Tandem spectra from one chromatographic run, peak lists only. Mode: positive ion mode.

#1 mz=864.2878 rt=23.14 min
peak_mz I
206.9988 74
223.0465 35
237.0378 1000
238.0684 300
239.0344 298
311.0674 133
312.1401 56
313.0756 76
355.0211 56
356.1024 31
357.0632 61
371.0795 106
372.0507 53
373.0877 56
385.1599 37
431.0615 33
445.0397 44
447.0649 44
461.1279 54
535.0867 34
609.1404 52
683.2226 52
832.3127 34

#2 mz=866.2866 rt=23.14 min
peak_mz I
237.0799 1000
238.0806 453
239.0764 589
240.0777 102
241.0726 39
311.0986 30
313.0962 44

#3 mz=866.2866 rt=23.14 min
peak_mz I
207.1054 67
208.0114 45
208.9982 47
224.9818 32
237.0647 1000
238.0490 548
239.0516 631
240.0456 125
241.0220 82
311.0563 108
312.1492 75
313.0903 108
314.1174 38
355.1262 34
356.0759 31
357.0527 94
371.1255 66
372.0916 68
373.0664 117
374.1233 31
375.1258 53
385.0974 32
387.1191 61
431.1223 46
447.1789 65
448.1589 39
449.1443 32
461.1007 50
462.1328 35
535.1072 50
537.2071 41
609.2310 79
611.1938 57
685.2414 36
759.2582 33
834.3867 32

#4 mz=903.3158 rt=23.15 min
peak_mz I
237.0540 100
281.0235 133
299.8879 59
449.3596 45
480.4462 86
508.4829 84
519.4393 72
559.3690 51
577.4637 61
601.5539 58
605.4326 203
623.0931 44
637.1542 78
667.4400 55
681.2011 112
751.8138 46
799.1936 66
808.6187 51
815.3149 54
818.4882 57
835.8289 48
837.6721 44
839.6656 70
842.6243 117
843.6096 1000
844.6876 144
845.5968 222
846.5892 78
856.7982 98
864.8571 113
865.7190 65
866.7194 140
867.7047 185
872.3863 60
884.7073 65
885.6349 85

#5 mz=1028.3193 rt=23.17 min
peak_mz I
163.0608 43
207.0692 40
223.0643 63
237.0799 1000
238.0806 246
239.0765 155
311.0988 59

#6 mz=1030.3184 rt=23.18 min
peak_mz I
163.0608 44
207.0694 41
223.0642 67
237.0799 1000
238.0804 420
239.0764 398
240.0775 67
311.0989 54
313.0964 35

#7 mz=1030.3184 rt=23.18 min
peak_mz I
237.0683 86
238.0466 42
239.0519 34
979.6583 213
980.3484 942
981.2144 1000

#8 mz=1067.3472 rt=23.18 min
peak_mz I
956.6621 112
1011.7003 92
1012.6551 1000

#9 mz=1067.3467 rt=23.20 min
peak_mz I
561.3585 57
733.3753 41
737.7293 62
955.5977 194
1009.7563 47
1011.4828 1000
1012.1817 76
1049.8010 46
1060.4932 39

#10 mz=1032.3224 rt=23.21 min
peak_mz I
163.0610 60
207.0694 43
209.0663 32
223.0648 60
224.0647 31
225.0603 52
237.0802 1000
238.0809 564
239.0770 762
240.0778 224
241.0732 91
311.0990 46
312.1000 36
313.0966 56

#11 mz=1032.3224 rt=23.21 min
peak_mz I
237.0782 37
239.0703 32
980.4719 31
982.2257 1000
983.2733 351
1032.3287 748

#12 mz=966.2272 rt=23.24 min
peak_mz I
147.0660 236
149.0452 804
167.0560 92
207.0340 73
221.0849 684
225.0435 201
239.0957 200
266.9993 40
281.0519 236
285.0102 61
299.0623 146
311.2961 40
326.9656 56
341.0185 119
344.9759 58
355.0700 70
359.0294 70
400.9850 182
415.0389 68
418.9973 52
460.9524 346
475.0048 106
534.9716 524
594.9388 594
608.9916 84
668.9572 1000

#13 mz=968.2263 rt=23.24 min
peak_mz I
107.9497 55
147.0660 255
149.0452 971
151.0413 89
167.0553 84
207.0306 87
221.0849 730
222.0849 131
223.0787 62
225.0439 274
239.0959 214
281.0528 233
282.0523 72
299.0612 133
325.2633 61
341.0184 123
359.0305 69
400.9871 108
402.9842 60
415.0359 52
460.9525 197
461.9536 83
462.9522 232
476.9988 52
534.9719 198
535.9725 172
536.9689 328
594.9375 206
595.9378 196
596.9374 601
610.9952 70
668.5007 52
668.9556 196
669.9595 423
670.9561 1000
685.0177 51

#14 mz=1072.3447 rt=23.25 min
peak_mz I
394.2742 195
448.7345 70
465.4033 145
536.0273 178
595.8845 209
596.9968 497
646.1788 159
659.5389 253
669.0356 249
670.1033 741
681.7220 83
718.6945 272
723.8781 275
727.4449 156
758.5545 556
761.4338 452
775.8488 250
791.7052 134
828.8245 242
834.4870 297
848.9150 163
850.9514 516
984.0318 1000
987.2972 381
1013.9576 96
1015.6277 307
1036.9097 199
1038.8058 245
1044.7114 127
1053.7402 638
1055.2965 218
1056.2379 241

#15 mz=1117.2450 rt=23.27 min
peak_mz I
734.1730 31
834.8837 33
893.1782 82
906.0669 89
907.1683 240
980.2714 213
981.1306 816
994.3411 39
995.0627 92
1010.2849 44
1033.3274 158
1060.6267 45
1067.7416 38
1069.1382 1000
1075.9209 84
1082.1688 47
1083.2172 284
1085.1537 652
1100.0092 78
1101.0298 281
1103.3409 37

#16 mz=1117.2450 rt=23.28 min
peak_mz I
355.1170 43
594.4650 48
669.0357 36
758.1036 82
816.9172 118
818.1897 46
829.4485 37
891.0707 100
892.1238 263
905.3667 107
906.1852 253
943.5641 48
954.2173 36
979.0435 154
980.0886 1000
992.9186 51
994.1163 231
1009.3320 41
1010.1707 107
1029.2477 258
1032.1041 166
1032.8342 40
1056.5563 53
1057.5438 76
1058.7789 86
1059.5509 34
1067.5542 500
1068.2683 817
1075.8048 73
1080.3165 53
1082.2124 250
1083.5345 167
1084.2615 525
1085.7617 40
1098.8368 144
1100.1255 539

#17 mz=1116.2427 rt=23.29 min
peak_mz I
770.6935 30
771.6189 53
817.0370 51
831.4429 57
845.2583 32
891.1092 142
894.0583 48
905.1035 191
979.1749 921
993.1392 202
995.2330 31
1009.1656 154
1026.6521 36
1027.9058 246
1031.3479 139
1058.9642 42
1065.9940 52
1067.1664 1000
1075.8291 33
1081.1643 243
1082.2667 65
1083.1863 447
1097.8673 45
1099.1835 405

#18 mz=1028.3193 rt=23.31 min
peak_mz I
163.0608 47
223.0640 62
237.0797 1000
238.0802 236
239.0762 161
311.0984 61

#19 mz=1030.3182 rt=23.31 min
peak_mz I
163.0609 50
207.0696 33
223.0635 60
225.0558 30
237.0798 1000
238.0803 423
239.0762 433
240.0769 71
311.0984 39
313.0963 41

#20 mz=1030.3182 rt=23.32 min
peak_mz I
237.0603 49
979.6236 50
980.4204 270
981.3118 1000

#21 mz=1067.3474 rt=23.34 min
peak_mz I
955.6159 30
956.5880 127
1011.6627 168
1012.6130 1000

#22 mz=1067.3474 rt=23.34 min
peak_mz I
843.3917 39
899.4598 222
955.5200 1000
1011.5824 123

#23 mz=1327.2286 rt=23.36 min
peak_mz I
1027.0100 37
1099.9583 65
1101.0067 237
1114.1941 32
1115.0774 188
1188.4784 209
1189.1130 396
1203.1525 116
1204.8247 1000
1205.5354 78
1220.3435 367
1221.2222 861
1228.1227 47
1277.1465 698
1292.2527 322
1293.0371 649
1310.2194 52
1311.4260 130

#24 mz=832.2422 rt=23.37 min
peak_mz I
147.0661 96
149.0453 294
207.0329 57
221.0849 480
225.0435 158
239.0957 132
266.9998 111
281.0520 502
285.0105 191
299.0624 287
326.9665 65
341.0187 273
344.9773 72
355.0708 1000
356.0717 51
359.0296 162
400.9855 117
415.0378 227
418.9967 32
429.0900 65

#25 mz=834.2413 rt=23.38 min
peak_mz I
147.0661 163
149.0453 475
167.0559 54
207.0329 99
221.0850 693
222.0854 165
223.0814 144
225.0437 231
239.0957 177
266.9999 139
281.0521 604
282.0525 220
283.0494 229
285.0107 228
286.0106 87
287.0076 90
299.0626 364
300.0630 135
301.0600 152
326.9661 61
341.0187 252
342.0196 137
343.0168 174
344.9769 82
355.0711 1000
356.0717 504
357.0688 691
359.0296 160
360.0302 90
361.0273 110
400.9855 100
401.9871 64
402.9839 107
415.0380 180
416.0387 127
417.0362 204

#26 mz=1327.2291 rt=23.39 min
peak_mz I
832.1713 45
1099.0267 66
1100.1302 156
1113.8905 179
1130.0918 40
1174.1046 36
1187.2345 189
1188.1305 730
1197.9642 31
1201.1494 103
1202.1694 162
1203.3695 201
1204.1934 1000
1219.3125 414
1220.0547 740
1220.9309 35
1222.8051 47
1223.5232 47
1274.7944 55
1276.0907 821
1284.1418 42
1291.9119 782
1292.6349 47
1293.9526 32
1297.2871 37

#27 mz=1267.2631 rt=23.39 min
peak_mz I
966.1854 40
1054.1968 35
1055.1104 80
1104.3898 34
1128.4403 118
1129.2709 206
1142.6534 52
1143.3344 93
1145.2195 62
1161.4438 89
1216.3655 254
1217.3242 718
1232.0966 57
1233.2396 1000

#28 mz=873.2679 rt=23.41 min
peak_mz I
279.7392 209
385.1559 188
483.3665 117
559.5706 653
680.7036 1000
799.6380 298
813.9755 441
826.7123 331
836.9977 447
838.5577 304
856.8850 609
858.7281 442
863.4540 348

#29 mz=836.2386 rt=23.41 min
peak_mz I
147.0661 144
149.0452 480
151.0418 163
207.0330 94
221.0847 558
222.0851 257
223.0814 369
225.0434 239
227.0398 120
239.0952 172
266.9995 102
281.0520 437
282.0526 261
283.0491 464
284.0491 117
285.0104 183
286.0110 97
287.0074 170
299.0622 243
300.0628 163
301.0595 231
341.0173 152
342.0191 106
343.0165 256
344.0157 102
355.0707 547
356.0714 481
357.0688 1000
358.0685 416
359.0646 227
361.0272 182
402.9818 140
416.0390 102
417.0354 192
418.0359 125
419.0332 93

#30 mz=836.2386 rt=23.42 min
peak_mz I
221.0873 31
267.0150 56
268.0201 36
268.9989 59
281.0714 160
282.0645 98
283.0582 164
284.0276 47
285.0425 59
341.0358 33
343.1266 48
355.1270 479
356.1266 473
357.0947 1000
358.0781 366
359.0906 249
429.1460 43
430.0897 45
431.1404 118
432.1608 59
433.0948 51
503.1404 36
504.1757 49
505.1522 191
506.1407 115
507.1317 128
579.2139 34
580.2020 31
581.1840 45
819.1710 131

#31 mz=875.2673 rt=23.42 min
peak_mz I
309.2609 302
355.0912 909
367.2295 232
430.3794 119
527.3201 257
725.6288 1000
744.7838 744
750.6687 523
774.6310 430
813.0707 340
815.3946 480
856.8033 358

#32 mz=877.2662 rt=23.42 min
peak_mz I
311.3760 212
333.2259 102
355.3688 100
384.9470 305
400.9939 973
433.1965 335
461.0231 307
462.0845 108
471.3821 118
475.0194 228
477.4287 205
500.4330 454
533.5304 431
535.1843 141
536.2015 333
551.4175 207
565.0737 233
591.8325 313
612.3503 109
631.5788 369
638.9399 137
664.5800 241
665.4537 391
714.6652 264
727.6669 328
745.4419 229
763.8255 248
789.1113 1000
790.0510 607
817.4791 770
839.5648 229
840.5845 284
845.2379 142
848.8453 322
859.8401 533
862.9171 372

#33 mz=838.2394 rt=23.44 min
peak_mz I
221.1354 20
266.9940 27
267.9738 25
268.9596 41
269.9980 22
281.0215 55
282.0767 44
283.0566 106
284.0139 54
284.9905 61
342.9822 31
344.0201 22
355.0892 149
356.0854 190
357.0591 531
358.0688 353
359.0458 394
360.0260 114
361.0574 61
430.0919 21
431.0541 59
432.0868 49
433.0539 62
434.0922 24
505.0931 40
506.1193 62
507.0759 105
508.1233 53
509.1100 48
581.1066 29
582.1302 19
778.6056 139
779.6090 51
820.5143 20
821.1862 76
838.2270 1000

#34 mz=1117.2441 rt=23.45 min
peak_mz I
405.1923 96
462.4003 178
471.5700 79
521.4164 196
773.5458 325
785.2158 156
807.4951 73
831.6451 75
865.6968 147
880.1102 135
893.6573 295
939.2439 249
940.2318 131
968.5689 292
975.3923 145
981.3793 360
990.2625 77
992.8129 136
1011.1814 108
1026.2102 1000
1030.0946 882
1032.8390 105
1033.5331 410
1055.5370 80
1072.7421 228
1074.9667 848
1075.9818 204
1077.0441 780
1079.1940 219
1083.2052 786
1085.5251 270
1090.6356 336
1095.4590 111
1099.6652 357
1100.9249 515
1112.8602 459

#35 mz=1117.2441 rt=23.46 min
peak_mz I
599.4479 173
646.4410 261
672.7923 178
697.1517 225
757.4321 206
771.7133 548
807.0447 229
818.2993 522
846.7573 207
865.7051 867
866.3665 218
881.0436 315
895.0840 237
938.9551 202
941.0575 278
955.0037 504
979.6171 333
980.2683 210
985.6369 208
994.3561 676
1010.0804 393
1028.3190 700
1029.1685 751
1049.5535 208
1059.1335 374
1063.2645 173
1068.1310 194
1069.7646 233
1074.9004 577
1076.1150 734
1077.7985 358
1078.7623 307
1082.1294 205
1084.1278 362
1088.6976 316
1100.0417 1000

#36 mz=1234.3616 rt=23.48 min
peak_mz I
281.1161 115
341.0435 50
355.0503 224
356.0290 84
371.1164 33
429.1278 284
430.1881 265
445.0204 63
502.9955 227
504.1356 122
578.1782 32
874.1340 34
947.7204 47
1170.2354 37
1185.3069 506
1186.2693 1000
1198.6130 55
1199.4370 43
1200.3730 282
1219.3594 32

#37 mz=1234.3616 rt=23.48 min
peak_mz I
281.0343 86
340.9614 43
355.0172 295
429.1035 516
445.1086 63
503.0049 204
577.0012 45
651.0392 50
947.2391 47
1144.1400 39
1169.3198 43
1183.8993 120
1185.1106 1000
1185.7188 59
1199.1963 205

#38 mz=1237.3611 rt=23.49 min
peak_mz I
281.0315 40
282.1119 59
341.2849 57
355.1522 143
356.1245 69
357.0421 69
429.1110 145
430.1114 125
431.1075 102
446.1967 50
503.1219 77
504.1017 141
505.2438 61
506.1646 65
1148.5129 33
1152.2518 51
1172.5265 34
1186.7596 143
1188.1615 1000
1188.8573 52
1202.1146 139

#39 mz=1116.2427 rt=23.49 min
peak_mz I
503.1109 37
656.0913 56
673.6757 36
759.1105 37
771.7264 92
787.6580 66
805.9052 57
819.9500 105
830.7028 31
893.0387 53
894.2046 63
939.0790 73
940.0122 68
952.1459 35
953.3509 54
954.1424 134
992.0150 30
1010.6356 44
1016.6533 47
1026.4240 70
1027.9327 1000
1028.5453 53
1030.4307 31
1056.4912 36
1057.7501 45
1074.9126 57
1078.0386 35
1079.0028 56
1081.2146 52
1093.4886 71
1098.0294 42
1098.7421 33

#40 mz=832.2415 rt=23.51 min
peak_mz I
147.0658 90
149.0450 278
167.0555 36
207.0327 55
221.0847 468
225.0432 151
239.0954 127
266.9994 120
281.0516 462
285.0101 192
299.0620 278
326.9667 60
341.0185 248
344.9770 76
355.0704 1000
359.0291 161
400.9853 134
415.0374 214
429.0894 61

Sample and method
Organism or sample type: Homo sapiens
MS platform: LTQ Velos ETD
Method: lipidomics LC-MS/MS positive mode
Clinical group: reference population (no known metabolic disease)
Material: cerebrospinal fluid
Title: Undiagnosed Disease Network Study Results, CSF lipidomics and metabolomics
